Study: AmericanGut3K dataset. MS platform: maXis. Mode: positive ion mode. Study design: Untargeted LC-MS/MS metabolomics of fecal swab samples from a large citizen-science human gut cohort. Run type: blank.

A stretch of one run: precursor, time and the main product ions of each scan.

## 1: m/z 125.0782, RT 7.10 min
Mass|Rel. Int.
84.0448|1000

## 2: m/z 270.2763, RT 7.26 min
Mass|Rel. Int.
102.0905|63
151.1120|66
170.9106|51
172.0878|87
189.8950|129
228.1228|66
232.0955|63
234.9562|48
270.2788|1000

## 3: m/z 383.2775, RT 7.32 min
Mass|Rel. Int.
80.9483|42
143.0004|53
145.0413|46
260.2444|44
268.9283|55
281.0174|85
282.2666|39
298.0771|37
362.8990|44
367.3395|37
377.1880|62
381.3062|104
383.2755|1000

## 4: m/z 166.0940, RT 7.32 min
Mass|Rel. Int.
80.9465|53
84.0450|50
124.0873|377
125.0741|77
125.0883|98
151.0083|113
166.0978|1000

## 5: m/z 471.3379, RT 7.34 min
Mass|Rel. Int.
156.9106|53
161.1287|66
251.0503|64
256.8144|53
300.0831|53
389.1172|50
413.2591|53
415.1941|72
449.6810|66
469.4235|48
471.3316|1000

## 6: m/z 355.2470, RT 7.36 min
Mass|Rel. Int.
75.0244|79
77.0035|72
86.0569|93
99.0589|76
107.0530|131
115.0638|69
121.0577|83
130.0738|76
131.0843|83
132.0845|76
147.0865|217
151.1144|72
151.9899|79
153.1645|114
163.1114|90
222.1182|76
230.1445|103
243.2086|93
245.2306|79
249.9055|72
295.2840|103
314.2905|79
321.8187|65
331.3050|1000
332.2669|65
332.3044|138
333.2988|93
353.2232|93

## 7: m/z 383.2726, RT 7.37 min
Mass|Rel. Int.
132.9900|103
219.1709|70
263.0894|73
292.0000|55
325.0897|61
381.3245|58
383.2746|1000

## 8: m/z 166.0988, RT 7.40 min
Mass|Rel. Int.
124.0888|576
125.0891|96
126.0735|102
148.0806|131
166.0971|1000

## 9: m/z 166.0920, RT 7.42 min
Mass|Rel. Int.
85.0397|190
121.0724|165
124.0830|1000
125.9604|347
148.0919|182

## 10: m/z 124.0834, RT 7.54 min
Mass|Rel. Int.
109.0745|11
124.0866|1000

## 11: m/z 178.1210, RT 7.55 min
Mass|Rel. Int.
91.0581|78
118.9651|56
119.0449|243
137.0671|81
138.0562|45
178.1231|1000

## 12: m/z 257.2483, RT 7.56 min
Mass|Rel. Int.
95.0844|103
103.0736|98
127.1010|50
160.1630|76
163.1469|62
170.0598|50
173.1635|66
177.1643|48
181.1573|48
211.0564|64
239.1429|48
240.1519|73
249.0201|53
257.2490|1000

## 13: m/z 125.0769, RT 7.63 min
Mass|Rel. Int.
83.0624|1000

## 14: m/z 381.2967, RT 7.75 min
Mass|Rel. Int.
88.0467|61
125.0935|79
155.1081|112
156.1383|115
204.1004|61
211.0418|76
221.1053|97
333.1299|49
338.3615|58
340.8399|70
359.3337|61
371.8674|100
379.1678|82
381.2998|1000

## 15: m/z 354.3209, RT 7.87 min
Mass|Rel. Int.
80.0213|90
95.0170|63
125.0950|63
131.0893|281
142.1277|66
147.0763|60
148.0877|69
153.1277|84
159.1006|57
160.1245|69
204.8788|63
210.9165|99
211.0793|75
217.1996|60
293.2617|57
294.2358|48
295.1902|63
295.2756|48
296.2851|96
302.7946|69
310.3528|75
313.2907|391
330.8131|66
331.3046|1000
332.3058|272
338.3398|104
354.3170|504

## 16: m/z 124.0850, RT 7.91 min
Mass|Rel. Int.
83.0592|32
124.0867|1000

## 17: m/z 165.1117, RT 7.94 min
Mass|Rel. Int.
82.0260|115
111.0708|115
122.0742|104
124.0848|1000
148.0846|129
165.1148|595

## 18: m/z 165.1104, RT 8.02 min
Mass|Rel. Int.
84.0424|79
124.0501|95
124.0861|1000
124.1109|83
148.0892|168

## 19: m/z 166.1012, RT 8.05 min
Mass|Rel. Int.
83.0555|52
124.0865|1000
124.1114|98
137.0731|72
148.0843|225
149.0719|173

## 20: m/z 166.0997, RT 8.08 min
Mass|Rel. Int.
83.0595|71
84.0429|73
85.0367|83
120.0841|61
123.0975|66
124.0857|1000
125.0920|61
142.9630|54
148.0431|69
149.0648|73
150.0694|59
166.0968|844

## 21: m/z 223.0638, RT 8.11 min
Mass|Rel. Int.
91.0567|89
99.1012|114
119.0499|119
137.9629|89
141.9341|131
143.9542|85
152.0263|106
155.9726|356
165.0608|89
177.0889|97
177.9512|97
182.9600|97
191.0001|220
196.9708|97
198.9755|110
200.9689|220
206.9964|110
207.0332|195
208.0383|102
209.0129|259
223.0657|1000

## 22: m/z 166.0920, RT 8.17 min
Mass|Rel. Int.
85.0429|106
122.0943|67
124.0874|1000
124.1232|89
125.0716|101
125.0883|299
126.0818|87
142.9629|59
149.0682|123
150.0673|173

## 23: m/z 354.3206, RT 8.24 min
Mass|Rel. Int.
75.0251|111
77.0062|98
79.0212|58
95.0159|205
98.0457|51
99.0627|93
102.0410|45
107.0539|65
113.0795|89
115.0572|47
117.0740|85
129.0674|58
131.0885|89
132.0857|53
135.0865|103
139.1465|65
143.1007|58
161.0998|83
239.2188|78
296.2856|76
306.9060|49
313.2952|174
329.8029|49
331.3026|1000
332.3083|158
333.3066|73
337.0664|49
354.3161|485

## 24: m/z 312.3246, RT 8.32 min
Mass|Rel. Int.
139.1093|91
172.1703|51
185.0725|45
204.1507|62
256.1217|60
284.3036|57
296.8961|65
312.3288|1000

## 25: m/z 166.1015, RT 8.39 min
Mass|Rel. Int.
80.9453|71
84.0830|101
85.0474|86
124.0878|1000
125.0872|105
148.0873|203

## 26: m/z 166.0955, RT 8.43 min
Mass|Rel. Int.
83.0611|54
84.0424|158
123.0724|80
124.0868|1000
125.0707|72
125.0918|64
148.0872|46
151.0069|51
166.0985|971

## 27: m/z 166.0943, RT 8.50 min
Mass|Rel. Int.
84.0422|151
85.0290|41
124.0880|508
125.0676|50
125.0883|34
151.0093|48
166.0975|1000

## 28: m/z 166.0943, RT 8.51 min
Mass|Rel. Int.
83.0465|50
85.0399|57
124.0880|704
125.0698|93
125.0933|46
126.0744|54
140.0450|55
148.0881|89
166.0974|1000

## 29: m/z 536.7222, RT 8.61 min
Mass|Rel. Int.
87.0413|92
115.0753|54
117.0915|230
166.1209|53
175.1354|131
178.9992|51
186.1209|116
233.1683|44
244.1689|102
265.1718|49
272.2781|49
281.2960|252
282.2781|1000
283.2827|128
285.0032|85
291.2198|128
299.3062|194
300.3129|48
303.0205|54
310.2366|53
327.3406|44
356.0795|53
371.0899|99
378.7971|56
434.7510|54
478.3118|44
504.1027|60
521.5051|60

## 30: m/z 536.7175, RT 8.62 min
Mass|Rel. Int.
81.0314|129
87.0453|96
99.0787|67
115.0742|88
117.0914|235
157.0972|85
175.1345|251
177.1218|103
186.1206|65
221.1979|106
233.1683|103
240.8915|65
273.7182|65
281.0446|75
281.2710|88
281.3045|93
282.2794|1000
283.2839|178
291.2172|88
299.3028|243
309.3174|65
325.2484|72
349.7686|106
398.9469|70
475.3020|78
487.3099|78
499.0031|72
534.4783|75
